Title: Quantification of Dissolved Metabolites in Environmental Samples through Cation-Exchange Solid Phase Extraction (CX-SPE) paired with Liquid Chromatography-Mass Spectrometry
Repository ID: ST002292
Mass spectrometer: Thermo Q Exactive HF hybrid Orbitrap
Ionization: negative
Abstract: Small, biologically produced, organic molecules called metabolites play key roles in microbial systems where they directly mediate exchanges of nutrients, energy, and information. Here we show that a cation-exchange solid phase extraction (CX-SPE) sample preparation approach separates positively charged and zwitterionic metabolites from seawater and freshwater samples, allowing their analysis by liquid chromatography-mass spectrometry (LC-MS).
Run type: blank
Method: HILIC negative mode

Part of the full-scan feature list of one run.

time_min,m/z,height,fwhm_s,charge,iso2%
2.35,169.098,3.3e5,305,-,-
2.35,108.019,1.8e5,8,-,-
2.35,190.073,1.5e5,7,-,-
2.35,120.019,8.2e4,6,-,-
2.35,231.005,7.9e4,8,-,-
2.35,199.074,4.9e4,23,-,-
2.35,155.977,4.7e4,7,-,-
2.35,153.066,4.5e4,17,-,-
2.35,131.043,4.2e4,14,-,-
2.36,186.113,2.9e5,9,-,-
2.36,137.027,4.8e4,26,-,-
2.36,419.187,4.2e4,17,-,-
2.38,61.009,5.4e4,20,-,-
2.39,98.035,8.0e4,19,-,-
2.39,101.035,5.5e4,26,-,-
2.39,76.003,4.9e4,6,-,-
2.39,84.027,4.8e4,22,-,-
2.39,149.083,4.5e4,25,-,-
2.39,87.019,4.3e4,11,-,-
2.39,178.062,4.2e4,13,-,-
2.41,254.014,1.2e5,21,-,-
2.41,84.019,6.4e4,15,-,-
2.41,137.046,5.3e4,22,-,-
2.41,207.050,4.2e4,34,-,-
2.42,115.003,7.6e4,42,-,-
2.42,314.050,5.5e4,11,-,-
2.42,191.035,4.9e4,11,-,-
2.42,379.139,4.8e4,12,-,-
2.42,155.946,4.3e4,28,-,-
2.44,217.007,2.9e5,34,-,-
2.44,213.015,2.5e5,13,1,-
2.44,250.037,2.3e5,184,-,-
2.44,61.002,1.7e5,9,-,-
2.44,171.029,1.1e5,15,-,-
2.44,61.027,5.1e4,8,-,-
2.47,225.090,8.6e4,24,-,-
2.47,218.005,5.0e4,12,-,-
2.49,151.007,2.8e5,18,-,-
2.49,79.956,2.6e5,9,-,-
2.49,61.017,1.4e5,5,-,-
2.49,194.906,1.1e5,36,-,-
2.49,241.018,1.0e5,9,-,-
2.49,133.991,8.8e4,11,-,-
2.49,312.012,7.0e4,73,-,-
2.49,227.129,6.1e4,18,-,-
2.49,212.019,4.4e4,24,-,-
2.49,227.636,4.3e4,11,-,-
2.50,122.967,1.8e5,185,-,-
2.50,149.046,1.4e5,13,-,-
2.50,158.047,9.2e4,15,-,-
2.50,255.101,5.2e4,21,-,-
2.50,146.055,5.0e4,22,-,-
2.50,176.057,4.8e4,19,-,-
2.50,168.963,4.6e4,9,-,-
2.50,159.030,4.5e4,25,-,-
2.50,147.030,4.3e4,21,-,-
2.50,147.056,4.2e4,20,-,-
2.52,61.027,6.3e4,16,-,-
2.52,190.054,4.5e4,24,-,-
2.55,217.509,7.1e4,28,-,-
2.57,94.004,5.2e4,12,-,-
2.57,116.959,4.2e4,25,-,-
2.58,167.053,1.4e5,25,-,-
2.58,156.996,1.4e5,19,-,-
2.58,210.932,8.0e4,23,-,-
2.58,183.004,6.8e4,15,-,-
2.60,163.007,4.6e4,25,-,-
2.61,116.928,3.2e5,101,-,-
2.61,184.109,9.5e4,65,-,-
2.61,173.957,7.8e4,35,-,-
2.61,232.925,6.9e4,29,-,-
2.63,162.960,6.7e4,104,-,-
2.63,242.013,6.1e4,19,-,-
2.63,286.913,4.7e4,23,-,-
2.63,182.009,4.3e4,12,-,-
2.64,227.105,4.3e4,24,-,-
2.67,146.965,7.4e4,30,-,-
2.67,235.954,6.1e4,32,-,-
2.67,154.998,4.5e4,14,-,-
2.69,215.002,1.2e5,7,-,-
2.69,144.045,5.6e4,22,-,-
2.69,257.240,4.7e4,23,-,-
2.69,126.904,4.4e4,23,-,-
2.71,208.935,1.5e5,38,-,-
2.71,186.990,4.5e4,24,-,-
2.71,111.008,4.4e4,30,-,-
2.74,154.947,2.8e5,40,-,-
2.77,174.954,5.2e4,36,-,-
2.77,152.986,5.1e4,15,-,-
2.77,227.632,4.5e4,14,-,-
2.79,165.019,5.8e4,54,-,-
2.79,218.105,5.1e4,11,-,-
2.79,205.073,4.4e4,9,-,-
2.79,93.017,4.2e4,14,-,-
2.80,210.060,1.7e5,25,-,-
2.80,127.051,7.5e4,9,-,-
2.80,179.057,5.6e4,11,-,-
2.80,172.070,4.7e4,11,-,-
2.83,84.019,8.4e4,9,-,-
2.83,153.030,5.6e4,14,-,-
2.83,93.020,4.4e4,8,-,-
2.85,122.035,3.5e5,8,-,-
2.85,124.051,3.4e5,8,-,-
2.85,95.024,3.2e5,8,-,-
2.85,66.009,3.1e5,8,-,-
2.85,107.024,3.0e5,8,-,-
2.85,177.078,2.8e5,8,-,-
2.85,162.067,2.7e5,8,-,-
2.85,144.056,2.7e5,8,-,-
2.85,175.062,2.6e5,8,-,-
2.85,138.067,2.5e5,8,-,-
2.85,172.062,2.5e5,8,-,-
2.85,135.067,2.5e5,8,-,-
2.85,116.024,2.4e5,8,-,-
2.85,173.083,2.4e5,8,-,-
2.85,162.078,2.4e5,7,-,-
2.85,198.079,2.3e5,8,-,-
2.85,65.997,2.3e5,8,-,-
2.85,108.019,2.3e5,6,-,-
2.85,93.008,2.2e5,14,-,-
2.85,108.056,2.2e5,8,-,-
2.85,123.067,2.1e5,7,-,-
2.85,189.078,2.1e5,8,-,-
2.85,149.046,1.9e5,7,-,-
2.85,187.062,1.9e5,8,-,-
2.85,161.046,1.9e5,7,-,-
2.85,67.029,1.8e5,8,-,-
2.85,184.063,1.8e5,9,-,-
2.85,190.073,1.7e5,7,-,-
2.85,202.073,1.7e5,8,-,-
2.85,121.040,1.6e5,8,-,-
2.85,174.078,1.6e5,11,-,-
2.85,160.051,1.6e5,8,-,-
2.85,134.072,1.5e5,8,-,-
2.85,216.089,1.5e5,8,-,-
2.85,225.090,1.5e5,8,-,-
2.85,173.046,1.5e5,19,-,-
2.85,200.094,1.4e5,8,-,-
2.85,104.024,1.4e5,6,-,-
2.85,183.067,1.3e5,8,-,-
2.85,148.062,1.2e5,7,-,-
2.85,210.079,1.2e5,8,-,-
2.85,204.089,1.1e5,22,-,-
2.85,119.024,1.1e5,8,-,-
2.85,158.047,1.1e5,14,-,-
2.85,115.029,1.1e5,7,-,-
2.85,164.082,1.1e5,12,-,-
2.85,188.094,1.0e5,15,-,-
2.85,199.074,1.0e5,6,-,-
2.85,94.040,1.0e5,8,-,-
2.85,165.078,9.8e4,8,-,-
2.85,228.089,9.6e4,10,-,-
2.85,142.040,9.2e4,26,-,-
2.85,227.105,8.6e4,10,-,-
2.85,135.031,8.6e4,20,-,-
2.85,164.046,8.0e4,22,-,-
2.85,201.089,7.8e4,9,-,-
2.85,200.057,7.8e4,24,-,-
2.85,137.046,7.8e4,7,-,-
2.85,237.090,7.4e4,12,-,-
2.85,191.057,7.0e4,13,-,-
2.85,243.100,6.9e4,8,-,-
2.85,95.060,6.8e4,8,-,-
2.85,230.105,6.7e4,23,-,-
2.85,193.073,6.7e4,7,-,-
2.85,138.030,6.3e4,45,-,-
2.85,229.085,6.2e4,11,-,-
2.85,178.073,5.9e4,8,-,-
2.85,255.101,5.6e4,9,-,-
2.85,215.094,5.6e4,10,-,-
2.85,178.062,5.5e4,5,-,-
2.85,172.051,5.0e4,6,-,-
2.85,176.094,4.8e4,7,-,-
2.85,117.020,4.7e4,7,-,-
2.85,114.055,4.5e4,8,-,-
2.86,90.009,3.2e5,10,-,-
2.86,134.864,2.5e5,10,-,-
2.86,201.078,1.2e5,9,-,-
2.86,136.862,1.0e5,10,-,-
2.86,203.094,8.2e4,8,-,-
2.86,212.132,6.4e4,70,-,-
2.86,283.638,6.0e4,177,-,-
2.86,176.058,5.6e4,11,-,-
2.86,226.010,5.2e4,44,-,-
2.86,131.044,5.0e4,6,-,-
2.86,145.983,4.7e4,11,-,-
2.88,215.074,2.2e5,137,-,-
2.88,131.071,1.3e5,9,-,-
2.88,348.870,1.2e5,11,-,-
2.88,211.074,8.3e4,19,-,-
2.88,226.021,8.0e4,10,-,-
2.88,147.031,6.6e4,12,-,-
2.88,155.036,6.5e4,11,-,-
2.88,124.001,6.1e4,15,-,-
2.88,226.074,4.8e4,10,-,-
2.88,211.063,4.4e4,12,-,-
2.90,169.834,1.7e5,10,-,-
2.90,212.835,1.2e5,7,-,-
2.90,171.831,1.1e5,10,-,-
2.90,127.897,8.6e4,10,-,-
